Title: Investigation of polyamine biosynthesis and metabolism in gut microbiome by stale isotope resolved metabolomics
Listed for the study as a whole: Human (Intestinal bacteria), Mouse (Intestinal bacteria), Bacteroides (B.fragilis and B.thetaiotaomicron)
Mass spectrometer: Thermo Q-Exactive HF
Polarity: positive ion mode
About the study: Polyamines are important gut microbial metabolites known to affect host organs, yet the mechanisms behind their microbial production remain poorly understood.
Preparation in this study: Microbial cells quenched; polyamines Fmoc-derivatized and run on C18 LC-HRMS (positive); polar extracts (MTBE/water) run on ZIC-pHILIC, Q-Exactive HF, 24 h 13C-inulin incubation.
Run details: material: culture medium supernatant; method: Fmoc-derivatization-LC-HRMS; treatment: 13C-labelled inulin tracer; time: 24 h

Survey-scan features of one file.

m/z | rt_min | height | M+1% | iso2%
108.312 | 0.81 | 5.1e5 | - | -
907.827 | 0.82 | 2.5e6 | - | -
500.905 | 0.82 | 1.7e6 | - | -
140.068 | 0.82 | 8.8e5 | - | -
669.871 | 0.82 | 5.7e5 | - | -
242.925 | 0.82 | 1.6e6 | - | -
91.980 | 0.82 | 1.1e6 | - | -
976.815 | 0.82 | 6.2e5 | - | -
193.120 | 0.83 | 7.5e5 | - | -
635.377 | 0.83 | 6.1e5 | - | -
193.131 | 0.83 | 2.6e6 | - | -
805.345 | 0.83 | 2.3e6 | - | -
908.828 | 0.83 | 1.0e6 | - | -
100.757 | 0.83 | 7.1e5 | - | -
704.866 | 0.84 | 1.6e6 | - | -
975.313 | 0.84 | 1.3e6 | - | -
273.167 | 0.84 | 6.4e5 | - | -
158.971 | 0.84 | 5.3e5 | - | -
172.094 | 0.84 | 1.8e6 | 12 | -
297.240 | 0.85 | 2.7e6 | 20 | -
150.112 | 0.85 | 9.3e5 | - | -
138.102 | 0.85 | 6.0e5 | - | -
241.068 | 0.86 | 1.8e6 | 9 | -
236.071 | 0.86 | 1.2e6 | - | -
150.058 | 0.86 | 7.3e5 | - | -
215.125 | 0.86 | 6.4e5 | - | -
167.092 | 0.86 | 2.1e6 | 8 | -
118.086 | 0.86 | 1.2e6 | - | -
132.075 | 0.86 | 8.0e5 | - | -
205.068 | 0.87 | 2.2e6 | - | -
140.032 | 0.87 | 2.9e6 | - | -
216.120 | 0.88 | 1.1e6 | - | -
138.068 | 0.88 | 1.0e6 | - | -
192.123 | 0.88 | 9.5e5 | - | -
539.927 | 0.88 | 6.3e5 | - | -
607.914 | 0.88 | 6.3e5 | - | -
675.901 | 0.88 | 5.8e5 | - | -
114.065 | 0.88 | 4.9e5 | - | -
137.065 | 0.88 | 1.5e6 | - | -
135.114 | 0.88 | 1.3e6 | - | -
365.105 | 0.88 | 1.2e6 | 14 | -
130.097 | 0.88 | 1.2e6 | - | -
214.105 | 0.88 | 1.2e6 | - | -
433.963 | 0.88 | 1.1e6 | - | -
501.950 | 0.88 | 1.1e6 | - | -
137.130 | 0.88 | 8.5e5 | - | -
403.952 | 0.88 | 7.5e5 | - | -
132.113 | 0.88 | 7.3e5 | - | -
471.940 | 0.88 | 6.4e5 | - | -
194.138 | 0.88 | 6.3e5 | - | -
139.072 | 0.88 | 5.9e5 | - | -
705.912 | 0.88 | 5.3e5 | - | -
267.978 | 0.89 | 1.9e6 | - | -
199.990 | 0.89 | 1.1e6 | - | -
335.965 | 0.89 | 1.0e6 | - | -
233.063 | 0.89 | 6.8e5 | - | -
569.938 | 0.89 | 6.5e5 | - | -
243.941 | 0.89 | 5.1e5 | - | -
178.008 | 0.90 | 2.7e6 | - | -
230.001 | 0.90 | 1.4e6 | - | -
365.975 | 0.90 | 8.3e5 | - | -
499.934 | 0.90 | 2.3e6 | 10 | -
431.947 | 0.90 | 2.1e6 | 11 | -
567.922 | 0.90 | 1.2e6 | - | -
211.119 | 0.90 | 8.9e5 | - | -
635.909 | 0.90 | 8.2e5 | - | -
703.896 | 0.90 | 7.9e5 | - | -
771.883 | 0.90 | 5.9e5 | - | -
363.960 | 0.91 | 2.0e6 | 9 | -
156.998 | 0.91 | 5.6e5 | - | -
367.009 | 0.91 | 2.0e6 | 12 | -
141.066 | 0.91 | 1.2e6 | - | -
138.013 | 0.91 | 6.5e5 | - | -
502.984 | 0.91 | 5.4e5 | - | -
636.943 | 0.91 | 5.3e5 | - | -
500.969 | 0.92 | 1.4e6 | 11 | -
156.027 | 0.92 | 1.3e6 | - | -
110.060 | 0.92 | 1.3e6 | 10 | -
568.956 | 0.92 | 1.0e6 | - | -
188.054 | 0.92 | 8.2e5 | - | -
130.123 | 0.92 | 7.6e5 | - | -
434.997 | 0.92 | 7.1e5 | - | -
572.005 | 0.92 | 5.4e5 | - | -
222.085 | 0.92 | 5.0e5 | - | -
432.981 | 0.92 | 2.1e6 | 13 | -
81.070 | 0.92 | 1.8e6 | - | -
315.017 | 0.92 | 1.5e6 | - | -
502.003 | 0.92 | 9.6e5 | 13 | -
163.123 | 0.92 | 7.8e5 | - | -
637.977 | 0.92 | 5.9e5 | - | -
569.990 | 0.93 | 1.2e6 | 14 | -
452.026 | 0.94 | 6.8e5 | - | -
167.076 | 0.94 | 5.3e5 | - | -
639.011 | 0.94 | 4.8e5 | - | -
100.040 | 0.94 | 3.2e6 | - | -
114.091 | 0.94 | 2.1e6 | - | -
117.057 | 0.94 | 6.9e5 | - | -
301.038 | 0.94 | 6.8e5 | - | -
102.128 | 0.95 | 2.5e6 | 8 | -
277.040 | 0.95 | 6.6e5 | - | -
166.072 | 0.95 | 3.0e6 | - | -
158.154 | 0.95 | 1.1e6 | 15 | -
137.132 | 0.95 | 7.5e5 | - | -
136.021 | 0.96 | 1.9e6 | 17 | -
115.050 | 0.96 | 1.4e6 | - | -
85.065 | 0.96 | 9.3e5 | - | -
115.041 | 0.96 | 7.8e5 | - | -
141.035 | 0.96 | 6.5e5 | - | -
139.052 | 0.96 | 1.5e6 | - | -
129.066 | 0.96 | 9.3e5 | - | -
118.050 | 0.96 | 8.2e5 | - | -
135.117 | 0.97 | 1.3e6 | - | -
130.123 | 0.97 | 8.8e5 | - | -
710.048 | 0.97 | 8.6e5 | - | -
149.045 | 0.97 | 5.3e5 | - | -
81.070 | 0.98 | 2.1e6 | - | -
173.024 | 0.98 | 1.5e6 | - | -
573.041 | 0.98 | 1.3e6 | 21 | -
79.022 | 0.98 | 6.4e5 | - | -
121.065 | 0.98 | 5.8e5 | - | -
846.046 | 0.98 | 4.9e5 | 81 | -
149.096 | 0.98 | 4.9e5 | - | -
208.118 | 0.99 | 1.5e6 | - | -
140.056 | 0.99 | 1.2e6 | - | -
117.057 | 0.99 | 1.1e6 | - | -
159.028 | 1.00 | 2.8e6 | - | -
394.109 | 1.00 | 2.5e6 | 17 | -
845.042 | 1.00 | 2.3e6 | - | -
136.021 | 1.00 | 2.1e6 | - | -
706.998 | 1.00 | 1.3e6 | 22 | -
844.007 | 1.00 | 1.2e6 | - | -
115.041 | 1.00 | 1.0e6 | - | -
160.031 | 1.00 | 1.0e6 | - | -
236.116 | 1.00 | 7.9e5 | - | -
161.034 | 1.00 | 6.7e5 | - | -
101.024 | 1.00 | 6.4e5 | - | -
123.117 | 1.00 | 5.3e5 | - | -
981.017 | 1.00 | 4.9e5 | - | -
139.052 | 1.00 | 2.4e6 | - | -
80.050 | 1.00 | 1.3e6 | - | -
204.008 | 1.00 | 1.0e6 | - | -
709.037 | 1.00 | 7.6e5 | - | -
113.035 | 1.01 | 1.4e6 | 9 | -
206.102 | 1.01 | 7.1e5 | - | -
572.027 | 1.02 | 2.2e6 | - | -
115.050 | 1.02 | 1.9e6 | - | -
227.024 | 1.02 | 7.9e5 | - | -
123.055 | 1.02 | 7.5e5 | - | -
159.992 | 1.02 | 8.0e5 | - | -
708.032 | 1.03 | 3.2e6 | - | -
139.112 | 1.03 | 1.7e6 | - | -
392.027 | 1.04 | 8.0e5 | - | -
175.972 | 1.04 | 7.0e5 | - | -
137.027 | 1.04 | 6.2e5 | - | -
185.165 | 1.04 | 5.6e5 | - | -
529.036 | 1.04 | 2.2e6 | 20 | -
301.983 | 1.04 | 1.8e6 | - | -
159.008 | 1.04 | 1.8e6 | - | -
159.992 | 1.04 | 8.3e5 | - | -
159.992 | 1.04 | 6.3e5 | - | -
137.060 | 1.04 | 6.2e5 | - | -
412.033 | 1.05 | 1.8e6 | 14 | -
180.990 | 1.05 | 1.0e6 | - | -
420.981 | 1.05 | 1.0e6 | 15 | -
199.029 | 1.05 | 7.1e5 | - | -
455.008 | 1.05 | 5.7e5 | - | -
255.019 | 1.06 | 2.4e6 | 11 | -
557.990 | 1.06 | 2.3e6 | 21 | -
81.070 | 1.06 | 2.3e6 | - | -
273.029 | 1.06 | 2.1e6 | - | -
236.058 | 1.06 | 2.0e6 | 17 | 5
283.972 | 1.06 | 1.0e6 | - | -
317.999 | 1.06 | 6.8e5 | - | -
210.980 | 1.06 | 1.1e6 | 9 | 27
275.025 | 1.06 | 9.2e5 | 14 | -
370.046 | 1.06 | 6.5e5 | - | -
255.977 | 1.06 | 5.5e5 | - | -
130.123 | 1.07 | 9.9e5 | - | -
324.999 | 1.07 | 8.2e5 | - | -
117.038 | 1.07 | 5.0e5 | - | -
81.070 | 1.08 | 2.2e6 | - | -
227.982 | 1.08 | 6.4e5 | - | -
155.047 | 1.08 | 6.3e5 | - | -
137.060 | 1.08 | 5.8e5 | - | -
97.065 | 1.08 | 5.2e5 | - | -
332.014 | 1.09 | 2.9e6 | 11 | -
136.021 | 1.09 | 2.2e6 | - | -
310.033 | 1.09 | 2.2e6 | 14 | 5
469.023 | 1.09 | 1.9e6 | 23 | -
154.044 | 1.09 | 1.2e6 | - | -
146.027 | 1.09 | 1.2e6 | 14 | -
606.032 | 1.09 | 7.6e5 | - | -
135.117 | 1.10 | 1.5e6 | - | -
87.081 | 1.10 | 8.8e5 | - | -
564.044 | 1.10 | 5.5e5 | - | -
371.092 | 1.11 | 1.2e6 | - | -
301.129 | 1.11 | 1.2e6 | 21 | -
504.031 | 1.11 | 5.2e5 | - | -
124.076 | 1.11 | 4.9e5 | - | -
345.041 | 1.11 | 2.1e6 | 22 | 10
